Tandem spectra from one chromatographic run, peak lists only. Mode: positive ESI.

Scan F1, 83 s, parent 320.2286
strong (>30%): 162.972 240.987
medium (5-30%): 169.998 180.986 204.957 231.901 232.933 239.990 242.101 242.984 243.015 244.003 244.944 258.995

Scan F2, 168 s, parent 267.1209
strong (>30%): 267.118
medium (5-30%): 103.893 126.090 131.022 133.103 139.077 147.121 165.091 183.027 185.098 193.088 209.190 234.079 265.138

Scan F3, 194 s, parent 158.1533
strong (>30%): 158.153
medium (5-30%): 97.965 97.995 102.091 103.091 106.997 115.964 116.001 116.977 117.000 126.069 129.093 138.020 156.095

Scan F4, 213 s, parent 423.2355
strong (>30%): 423.234
medium (5-30%): 198.105 212.084 214.897 216.929 220.930 242.950 288.925 335.176 336.131 366.205 382.252 383.915 408.240

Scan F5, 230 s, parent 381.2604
strong (>30%): 381.261
medium (5-30%): 121.100 147.121 158.108 173.163 201.154 283.239 323.164 333.200 335.190 343.163 343.229 379.293
weak (<5%): 269.185

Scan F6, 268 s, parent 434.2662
strong (>30%): 434.264
medium (5-30%): 150.023 191.090 221.154 222.880 224.097 237.147 251.114 288.901 314.174 318.926 341.249 354.981 431.273

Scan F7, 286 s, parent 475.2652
strong (>30%): 475.268
medium (5-30%): 200.948 201.058 223.165 259.170 292.893 318.866 368.960 400.936 400.987 406.205 415.723 431.262 473.273

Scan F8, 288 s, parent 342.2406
strong (>30%): 342.239
medium (5-30%): 97.066 137.059 184.933 189.015 263.126 266.140 271.125 284.916 304.026 323.109 340.177 340.297 340.353

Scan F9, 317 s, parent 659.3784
strong (>30%): 659.375
medium (5-30%): 179.103 191.150 300.176 367.130 387.264 414.263 521.282 546.295 547.283 580.974 613.383 613.832 650.352

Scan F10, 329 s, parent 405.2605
strong (>30%): 405.260
medium (5-30%): 156.070 157.053 208.126 225.012 263.051 297.986 316.198 318.922 335.175 365.139 387.172 403.145 403.233

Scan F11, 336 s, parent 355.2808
strong (>30%): 355.278
medium (5-30%): 133.091 165.087 170.957 196.094 222.051 227.125 237.110 270.137 288.919 290.863 306.133 345.986 347.717

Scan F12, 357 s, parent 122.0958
strong (>30%): 122.094
medium (5-30%): 84.057 100.012 104.012 106.063 107.072 113.965

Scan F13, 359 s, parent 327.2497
strong (>30%): 327.249
medium (5-30%): 136.940 156.062 159.136 172.104 183.077 238.915 246.887 264.941 265.099 283.879 285.278 286.309 312.317

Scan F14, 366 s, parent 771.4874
strong (>30%): 771.487
weak (<5%): 179.067 191.148 226.954 279.111 345.216 362.941 383.245 500.896 533.358 549.758 641.375 659.420 717.932

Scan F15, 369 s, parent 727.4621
strong (>30%): 727.459
weak (<5%): 153.044 221.130 226.951 274.159 327.208 385.169 399.658 431.825 477.136 573.807 637.239 660.755 724.514

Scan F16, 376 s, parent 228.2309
strong (>30%): 228.231
medium (5-30%): 116.140 121.097 131.074 141.952 145.927 163.937 170.960 182.091 191.175 212.859
weak (<5%): 128.945 151.146 186.954

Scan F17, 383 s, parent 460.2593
strong (>30%): 134.095 181.032 182.156 199.090 209.055 209.120 315.176 316.188 337.169 419.185 427.229 441.319 458.341 460.255

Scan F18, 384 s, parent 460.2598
strong (>30%): 460.260
medium (5-30%): 105.069 177.109 185.066 255.082 290.111 315.185 355.191 382.128 419.185 420.194 433.249 441.324 442.328

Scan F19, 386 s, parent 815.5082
strong (>30%): 418.272 419.273
medium (5-30%): 129.106 174.941 278.905 362.937 417.272 419.189 420.271 459.213 483.714 636.371 740.099 815.516

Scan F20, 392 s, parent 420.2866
strong (>30%): 420.285
medium (5-30%): 93.069 173.085 205.148 221.941 232.213 249.194 295.268 308.908 353.029 406.173
weak (<5%): 282.899 285.070 379.110

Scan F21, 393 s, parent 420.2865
strong (>30%): 420.284
medium (5-30%): 363.987 418.276
weak (<5%): 120.074 143.091 257.142 268.121 270.335 300.196 336.182 349.932 363.160 399.056 404.698

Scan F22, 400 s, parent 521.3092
strong (>30%): 521.308
medium (5-30%): 490.739
weak (<5%): 122.094 143.063 190.919 197.059 287.111 295.228 301.174 302.173 318.166 319.218 433.162 453.167

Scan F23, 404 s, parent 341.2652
strong (>30%): 341.265
medium (5-30%): 147.066 187.091 207.104 259.173 259.279 261.148 339.203
weak (<5%): 145.048 215.954 313.198 323.191 339.159 339.244

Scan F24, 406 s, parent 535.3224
strong (>30%): 535.322
medium (5-30%): 179.000 197.077 198.089 199.096 217.047 272.122 313.984 532.347 533.362
weak (<5%): 265.962 274.149 302.225 423.204

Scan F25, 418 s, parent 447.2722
strong (>30%): 447.272
medium (5-30%): 157.079 215.136 243.945 249.106 257.085 283.929 307.151 334.142 340.999 377.160 381.134 389.925 429.272

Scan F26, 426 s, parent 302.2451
strong (>30%): 302.244
medium (5-30%): 283.177
weak (<5%): 97.110 101.060 134.838 140.914 149.096 216.037 221.166 250.097 254.158 273.187 276.974 282.275

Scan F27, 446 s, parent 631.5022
strong (>30%): 262.176 392.312
medium (5-30%): 108.091 140.141 189.128 221.086 263.177 371.158 371.243 374.302 392.405 393.313 504.145 580.213

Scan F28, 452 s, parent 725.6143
strong (>30%): 374.301 375.301
medium (5-30%): 167.104 197.132 225.131 250.147 264.921 271.125 284.114 376.305 386.858 454.889 722.461 723.414

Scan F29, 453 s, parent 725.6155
strong (>30%): 374.301
medium (5-30%): 375.306 376.312
weak (<5%): 183.065 327.215 349.181 375.210 384.786 682.334

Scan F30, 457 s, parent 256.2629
strong (>30%): 256.263
medium (5-30%): 189.161 215.087 236.115 254.203
weak (<5%): 123.898 147.078 173.127 177.102 216.936

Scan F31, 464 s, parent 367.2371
strong (>30%): 367.238
medium (5-30%): 147.093 149.020 156.132 171.103 261.859 279.091 281.130 283.206 286.865 298.947 301.140 338.991 365.155

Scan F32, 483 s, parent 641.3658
strong (>30%): 641.365
medium (5-30%): 194.079 304.117 311.742 317.152 474.358 490.259 540.785 570.152 576.973 608.786 623.339 638.396 639.405

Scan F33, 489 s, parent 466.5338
strong (>30%): 466.535
medium (5-30%): 463.292 464.285
weak (<5%): 129.985 131.100 193.979 271.027 327.925 332.947 345.176 370.289 463.771 464.817 464.942

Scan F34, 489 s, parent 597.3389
strong (>30%): 597.337
medium (5-30%): 109.099 140.966 171.046 185.893 199.074 243.118 331.173 331.206 347.148 475.316 531.407 595.176 595.381

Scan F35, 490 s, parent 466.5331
strong (>30%): 466.533
medium (5-30%): 464.288
weak (<5%): 181.091 213.162 233.070 242.279 306.318 415.825 426.770 447.424 463.277 463.775 463.938 464.242

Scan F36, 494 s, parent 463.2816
strong (>30%): 186.218 319.296 376.893 378.320 390.885 391.140 415.127 415.196 423.285 442.278 444.357 460.292

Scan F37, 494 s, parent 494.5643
strong (>30%): 494.564
medium (5-30%): 188.141 226.950 288.929 301.081 314.887 327.205 356.911 388.025 420.710 437.218 453.197 459.293 477.144

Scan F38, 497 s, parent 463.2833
strong (>30%): 121.063 129.048 214.253 228.215 242.281 282.148 303.087 309.213 334.164 353.396 423.810 452.240 461.288 461.320

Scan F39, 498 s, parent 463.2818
strong (>30%): 151.139 181.086 190.101 207.037 242.280 257.948 397.226 403.898 422.046 451.766 460.079 461.271 461.446

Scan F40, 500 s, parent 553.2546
strong (>30%): 553.257
medium (5-30%): 156.078 369.802 419.187 421.278 494.242 535.070 551.342
weak (<5%): 109.076 117.067 395.076 421.200 482.756 496.271

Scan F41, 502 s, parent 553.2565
strong (>30%): 553.257
medium (5-30%): 551.350
weak (<5%): 239.147 265.963 270.098 368.201 375.115 419.185 420.183 471.834 504.293 508.270 549.825 551.497

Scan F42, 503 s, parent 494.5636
strong (>30%): 494.563
medium (5-30%): 180.880 220.933 226.951 285.186 288.919 428.255 441.801 491.304 492.320
weak (<5%): 137.057 171.111 344.873 488.718

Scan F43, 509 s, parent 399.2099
strong (>30%): 399.209
weak (<5%): 145.129 152.070 156.139 195.125 234.222 266.007 266.049 315.169 380.270 384.333 396.374 397.299 397.420

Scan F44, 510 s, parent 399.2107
strong (>30%): 399.210
weak (<5%): 109.114 126.895 133.104 155.067 156.139 213.046 217.100 226.948 285.162 325.192 325.712 397.187 397.293

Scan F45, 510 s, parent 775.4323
strong (>30%): 399.210 400.212
medium (5-30%): 401.208 771.473 772.493
weak (<5%): 157.140 243.079 303.157 362.926 368.193 393.171 638.843 666.190 702.851

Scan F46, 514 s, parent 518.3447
strong (>30%): 108.091 224.878 270.316 280.046 293.173 302.176 314.845 332.855 387.042 395.225 416.434 453.214 470.753 516.522

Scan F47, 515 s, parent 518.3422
strong (>30%): 187.928 205.200 208.112 232.122 249.040 379.913 408.833 441.299 442.268 507.847 515.397 516.273 516.325 518.336

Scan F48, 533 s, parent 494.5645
strong (>30%): 494.565
medium (5-30%): 107.086 171.064 226.966 228.952 242.280 271.315 288.918 406.904 455.140 485.541 492.340 492.416 492.546

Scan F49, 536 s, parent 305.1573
strong (>30%): 305.157
medium (5-30%): 142.870 147.914 152.948 243.096 285.239 294.022 303.105 303.134

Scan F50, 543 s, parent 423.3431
strong (>30%): 423.345
medium (5-30%): 111.039
weak (<5%): 158.151 216.921 220.938 253.238 306.900 341.202 350.186 355.273 386.357 397.353 421.221 421.322

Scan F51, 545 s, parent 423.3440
strong (>30%): 423.344
medium (5-30%): 110.108 122.120 158.963 172.130 205.148 218.919 232.131 257.104 259.132 288.926 336.135 393.312 421.106

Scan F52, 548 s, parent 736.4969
strong (>30%): 736.494
medium (5-30%): 226.947 275.198 285.162 313.092 335.206 351.218 380.686 444.154 466.520 506.243 623.840 732.427 732.522

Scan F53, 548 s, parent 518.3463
strong (>30%): 276.074 518.350
medium (5-30%): 163.054 243.947 269.061 347.179 425.155 449.130 471.332 487.262 499.223 503.329 515.355 516.288

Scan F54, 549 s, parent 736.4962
strong (>30%): 736.495
weak (<5%): 129.983 200.161 202.169 226.951 252.021 264.128 331.166 347.168 357.212 463.921 466.537 686.244 733.547

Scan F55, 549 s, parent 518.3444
strong (>30%): 173.101 270.316 276.079 501.336 504.301 518.344
medium (5-30%): 174.957 265.972 276.110 306.134 333.259 357.840 396.096 485.783

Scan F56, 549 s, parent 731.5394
strong (>30%): 200.164 201.167 226.952 731.546
medium (5-30%): 144.097 163.115 185.814 216.924 235.073 502.265 601.353 728.452 728.588 729.450

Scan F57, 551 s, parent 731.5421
strong (>30%): 200.161 714.512 727.468 731.547
medium (5-30%): 144.099 201.165 217.070 226.949 331.209 341.204 390.869 431.986 497.388 728.464

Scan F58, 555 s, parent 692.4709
strong (>30%): 692.468
medium (5-30%): 265.957 689.497
weak (<5%): 168.096 201.166 242.928 288.921 299.180 307.349 329.172 362.914 494.581 519.322 682.848

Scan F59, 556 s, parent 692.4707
strong (>30%): 692.469
weak (<5%): 135.007 200.166 226.947 254.195 257.228 331.182 453.065 462.446 610.454 648.440 689.500 690.430 690.917

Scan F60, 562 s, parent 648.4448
strong (>30%): 648.443
weak (<5%): 141.056 200.156 226.952 255.145 306.889 320.193 398.254 408.302 409.010 467.279 473.984 492.906 578.455

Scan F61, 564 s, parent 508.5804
strong (>30%): 508.581
medium (5-30%): 129.988 268.957 314.958 437.227 441.298 442.872 452.274 464.294 492.429 492.547 506.283

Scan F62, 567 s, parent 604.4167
strong (>30%): 604.418
medium (5-30%): 584.508 601.334
weak (<5%): 209.133 266.172 285.152 310.208 401.965 430.911 469.925 544.847 566.143 600.919 602.447

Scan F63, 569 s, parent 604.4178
strong (>30%): 604.418
medium (5-30%): 226.952 293.708
weak (<5%): 210.017 262.149 276.245 326.190 328.862 386.197 502.323 516.323 535.290 582.800 595.413

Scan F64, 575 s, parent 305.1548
strong (>30%): 305.156
medium (5-30%): 90.978 131.086 139.987 158.958 236.151 236.990 259.183 303.111 303.156

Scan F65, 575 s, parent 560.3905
strong (>30%): 560.393
medium (5-30%): 215.049 256.167 273.046 287.064 289.927 310.193 422.966 426.391 493.454 518.279 527.787 531.525 558.348

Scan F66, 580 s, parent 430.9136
strong (>30%): 226.948
medium (5-30%): 133.081 158.963 252.229 294.939 303.062 349.173 364.242 395.751 412.240 428.225 429.163 429.229 429.313

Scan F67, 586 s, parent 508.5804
strong (>30%): 508.582
medium (5-30%): 151.113 158.079 177.088 200.100 210.113 256.249 306.889 312.294 313.086 429.365 438.240 492.664 505.347

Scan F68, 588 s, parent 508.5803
strong (>30%): 508.581
medium (5-30%): 166.092 173.077 199.110 203.039 234.902 319.044 333.270 336.252 414.807 465.255 499.354 505.437 506.373

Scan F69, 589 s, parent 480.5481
strong (>30%): 480.548
weak (<5%): 185.142 254.142 254.280 260.017 270.146 279.151 411.748 463.261 464.126 477.231 477.294 477.705 478.558

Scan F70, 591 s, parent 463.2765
strong (>30%): 227.954 252.169 294.931 327.925 339.171 364.182 370.737 393.214 394.210 395.170 421.020 427.099 445.842 446.347

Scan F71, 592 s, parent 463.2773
strong (>30%): 165.089 209.038 226.950 242.287 337.162 352.014 393.200 407.298 457.522 460.327 461.188 461.339

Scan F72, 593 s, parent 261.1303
strong (>30%): 261.133
medium (5-30%): 115.962 161.126 187.053 202.050 219.102 228.089 259.076 259.111 259.279

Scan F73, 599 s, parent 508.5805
strong (>30%): 508.582
medium (5-30%): 226.950 300.143 475.291 506.236
weak (<5%): 155.807 282.721 308.902 318.139 324.210 437.234 456.374 493.262 506.616

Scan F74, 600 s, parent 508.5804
strong (>30%): 508.580
weak (<5%): 154.048 216.939 226.949 243.121 308.888 349.201 417.740 425.250 438.173 468.283 477.288 492.535 505.341

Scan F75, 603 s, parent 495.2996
strong (>30%): 495.298
medium (5-30%): 158.960 226.950 492.548 493.553
weak (<5%): 294.939 361.801 362.918 452.497 453.781 492.304 493.236 493.272 493.312

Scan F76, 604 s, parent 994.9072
strong (>30%): 522.596 523.599
medium (5-30%): 226.951 524.603 525.602 994.914
weak (<5%): 217.150 413.263 417.914 439.173 473.305 525.149 604.761 787.873

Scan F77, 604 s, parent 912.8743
strong (>30%): 522.596 523.599
medium (5-30%): 524.604
weak (<5%): 226.954

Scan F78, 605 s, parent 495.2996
strong (>30%): 495.299
medium (5-30%): 226.949 492.551
weak (<5%): 242.249 242.288 270.313 273.003 361.214 475.311 480.790 492.313 493.312 493.546 493.799

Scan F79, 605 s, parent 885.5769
strong (>30%): 413.265 495.297
medium (5-30%): 414.268 494.562 495.568 496.301 497.306 885.573
weak (<5%): 294.933 301.137 410.465 494.188 523.588 881.589

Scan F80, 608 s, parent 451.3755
strong (>30%): 451.375
medium (5-30%): 102.087 120.984 177.110 229.233 338.231 349.178 359.862 381.293 408.774 413.266 448.714 449.271 449.456

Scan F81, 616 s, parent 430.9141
strong (>30%): 226.951
medium (5-30%): 133.090 158.962 227.955 247.094 252.871 271.155 347.164 362.925 415.258 428.285 429.215 429.244 429.318

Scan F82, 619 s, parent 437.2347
strong (>30%): 437.235
medium (5-30%): 151.118 186.899 202.900 252.878 253.873 298.311 301.178 313.149 320.864 325.207 352.220 371.182 411.245

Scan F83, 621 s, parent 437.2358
strong (>30%): 437.236
medium (5-30%): 163.051 170.965 184.890 199.090 252.875 270.320 301.043 371.177 422.352 435.202 435.248 435.295 435.435

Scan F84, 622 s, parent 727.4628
strong (>30%): 727.458
medium (5-30%): 134.090 226.943 293.994 317.896 320.865 366.910 476.961 494.577 524.805 558.909 560.501 659.579 725.132

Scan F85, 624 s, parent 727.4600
strong (>30%): 727.458
medium (5-30%): 215.134 227.960 315.888 320.881 369.309 428.894 454.847 493.291 561.506 657.375 658.572 673.489 725.406

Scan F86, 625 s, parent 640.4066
strong (>30%): 569.303 640.411
medium (5-30%): 131.086 156.992 189.084 203.916 226.959 287.149 318.809 320.867 421.204 550.198 575.138 602.584

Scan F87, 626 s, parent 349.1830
strong (>30%): 349.182
medium (5-30%): 139.992 176.059 233.106 302.017 306.252 347.120 347.175
weak (<5%): 279.121

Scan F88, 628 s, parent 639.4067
strong (>30%): 639.403
medium (5-30%): 158.962 177.058 208.069 226.055 226.951 256.176 284.264 372.382 399.283 569.313 593.936 595.494 637.460

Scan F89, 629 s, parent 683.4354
strong (>30%): 683.436
medium (5-30%): 89.998 249.178 256.234 316.715 389.850 473.044 481.266 489.879 613.321 677.367 680.484 681.252 681.403

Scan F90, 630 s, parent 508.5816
strong (>30%): 508.581
medium (5-30%): 441.296
weak (<5%): 157.111 166.974 200.950 256.297 304.986 306.892 394.870 437.234 438.264 442.299 467.817 490.250

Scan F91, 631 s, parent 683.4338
strong (>30%): 683.431
medium (5-30%): 120.988 158.965 243.013 281.217 306.897 469.925 501.343 522.602 567.892 574.542 615.142 617.415 680.448

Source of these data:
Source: Cyanobacteria
Acquired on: maXis
Preparation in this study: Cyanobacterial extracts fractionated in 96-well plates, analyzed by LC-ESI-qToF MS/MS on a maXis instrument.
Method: LC-ESI-qToF MS/MS, maXis
Study: Cyanobacteria
